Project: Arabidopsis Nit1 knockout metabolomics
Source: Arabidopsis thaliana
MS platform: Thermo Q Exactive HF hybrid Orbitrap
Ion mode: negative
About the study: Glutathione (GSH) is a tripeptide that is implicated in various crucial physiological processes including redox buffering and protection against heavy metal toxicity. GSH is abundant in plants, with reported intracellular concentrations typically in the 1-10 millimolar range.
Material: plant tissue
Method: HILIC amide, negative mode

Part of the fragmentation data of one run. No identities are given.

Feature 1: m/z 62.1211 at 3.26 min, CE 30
s (> 25 %)	61.9870

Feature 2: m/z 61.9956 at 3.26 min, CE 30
s (> 25 %)	61.9870

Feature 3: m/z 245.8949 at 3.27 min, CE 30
s (> 25 %)	61.9870,245.8949,199.9013
w (≤ 5 %)	153.9079,63.9913,217.1855

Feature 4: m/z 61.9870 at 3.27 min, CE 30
s (> 25 %)	61.9870

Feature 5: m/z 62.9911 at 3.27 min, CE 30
s (> 25 %)	62.9841,62.9909

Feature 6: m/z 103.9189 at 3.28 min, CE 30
s (> 25 %)	103.9191
w (≤ 5 %)	87.9240

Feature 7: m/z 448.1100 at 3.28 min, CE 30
s (> 25 %)	61.9870

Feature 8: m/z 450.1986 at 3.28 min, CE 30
s (> 25 %)	61.9870
m (5–25 %)	63.9913
w (≤ 5 %)	146.9647

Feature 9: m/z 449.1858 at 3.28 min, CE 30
s (> 25 %)	61.9870
w (≤ 5 %)	62.9841

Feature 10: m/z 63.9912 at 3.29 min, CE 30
s (> 25 %)	63.9913

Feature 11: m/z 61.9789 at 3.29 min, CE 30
s (> 25 %)	61.9870

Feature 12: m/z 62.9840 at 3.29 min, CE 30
s (> 25 %)	62.9841,62.9911

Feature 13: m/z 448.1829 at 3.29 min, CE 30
s (> 25 %)	61.9870

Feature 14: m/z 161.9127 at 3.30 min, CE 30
s (> 25 %)	115.9196,161.9128
w (≤ 5 %)	61.9870

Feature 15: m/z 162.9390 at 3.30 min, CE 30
s (> 25 %)	61.9870
m (5–25 %)	116.9198

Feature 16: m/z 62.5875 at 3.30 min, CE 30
s (> 25 %)	61.9869
w (≤ 5 %)	62.9839,62.9911

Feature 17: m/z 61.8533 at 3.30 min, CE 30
s (> 25 %)	61.9870

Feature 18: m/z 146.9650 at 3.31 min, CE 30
s (> 25 %)	61.9871

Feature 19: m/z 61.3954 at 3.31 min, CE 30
s (> 25 %)	61.8529,61.3932
m (5–25 %)	61.3973,61.5779

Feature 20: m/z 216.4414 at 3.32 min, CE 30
s (> 25 %)	124.8904,188.8952,131.1751,117.9706,85.0284,85.9512

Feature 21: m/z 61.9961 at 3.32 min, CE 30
s (> 25 %)	61.9870

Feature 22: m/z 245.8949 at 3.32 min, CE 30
s (> 25 %)	61.9870,199.9013,245.8948
w (≤ 5 %)	153.9083,63.9914

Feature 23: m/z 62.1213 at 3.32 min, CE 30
s (> 25 %)	61.9870

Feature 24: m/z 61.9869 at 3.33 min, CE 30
s (> 25 %)	61.9870

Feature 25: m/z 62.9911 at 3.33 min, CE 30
s (> 25 %)	62.9841,62.9909

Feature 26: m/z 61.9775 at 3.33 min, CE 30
s (> 25 %)	61.9870

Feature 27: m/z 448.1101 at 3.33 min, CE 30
s (> 25 %)	61.9870

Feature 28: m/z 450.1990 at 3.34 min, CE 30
s (> 25 %)	61.9870
m (5–25 %)	63.9913
w (≤ 5 %)	146.9650

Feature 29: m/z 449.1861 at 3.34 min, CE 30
s (> 25 %)	61.9870
w (≤ 5 %)	62.9841

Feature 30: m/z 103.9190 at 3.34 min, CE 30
s (> 25 %)	103.9191
w (≤ 5 %)	103.9400

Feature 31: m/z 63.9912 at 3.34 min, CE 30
s (> 25 %)	63.9913

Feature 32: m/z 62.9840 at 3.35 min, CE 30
s (> 25 %)	62.9841,62.9909

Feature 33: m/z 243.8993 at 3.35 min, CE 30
s (> 25 %)	61.9870,197.9060,243.8994
w (≤ 5 %)	151.9127,215.9200,103.9190,149.9120

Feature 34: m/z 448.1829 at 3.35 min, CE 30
s (> 25 %)	61.9870
w (≤ 5 %)	205.0503

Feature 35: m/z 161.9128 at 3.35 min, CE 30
s (> 25 %)	115.9196,161.9128
w (≤ 5 %)	61.9870,115.8995

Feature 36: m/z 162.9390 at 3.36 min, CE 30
s (> 25 %)	61.9870
m (5–25 %)	116.9197

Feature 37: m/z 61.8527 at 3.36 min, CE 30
s (> 25 %)	61.9870

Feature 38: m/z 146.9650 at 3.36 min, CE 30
s (> 25 %)	61.9870

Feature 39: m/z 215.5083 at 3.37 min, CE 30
s (> 25 %)	61.9871,103.9189,183.5003,75.7368

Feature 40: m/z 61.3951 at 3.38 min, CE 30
s (> 25 %)	61.3943,61.8529
m (5–25 %)	61.5781,61.7235

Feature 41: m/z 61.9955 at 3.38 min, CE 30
s (> 25 %)	61.9870

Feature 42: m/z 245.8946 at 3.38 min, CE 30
s (> 25 %)	61.9870,199.9013,245.8948
w (≤ 5 %)	153.9084,63.9913

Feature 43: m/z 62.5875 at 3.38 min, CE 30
s (> 25 %)	61.9869
w (≤ 5 %)	62.9839,62.9909

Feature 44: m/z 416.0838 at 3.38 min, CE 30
s (> 25 %)	61.9871

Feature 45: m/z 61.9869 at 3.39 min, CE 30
s (> 25 %)	61.9870

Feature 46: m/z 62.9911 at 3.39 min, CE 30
s (> 25 %)	62.9841,62.9910

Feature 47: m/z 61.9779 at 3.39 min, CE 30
s (> 25 %)	61.9870

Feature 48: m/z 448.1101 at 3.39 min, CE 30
s (> 25 %)	61.9870
w (≤ 5 %)	205.0495

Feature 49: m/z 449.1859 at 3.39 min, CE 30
s (> 25 %)	61.9870
w (≤ 5 %)	62.9841

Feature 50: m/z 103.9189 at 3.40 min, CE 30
s (> 25 %)	103.9191

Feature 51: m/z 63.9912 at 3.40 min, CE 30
s (> 25 %)	63.9913
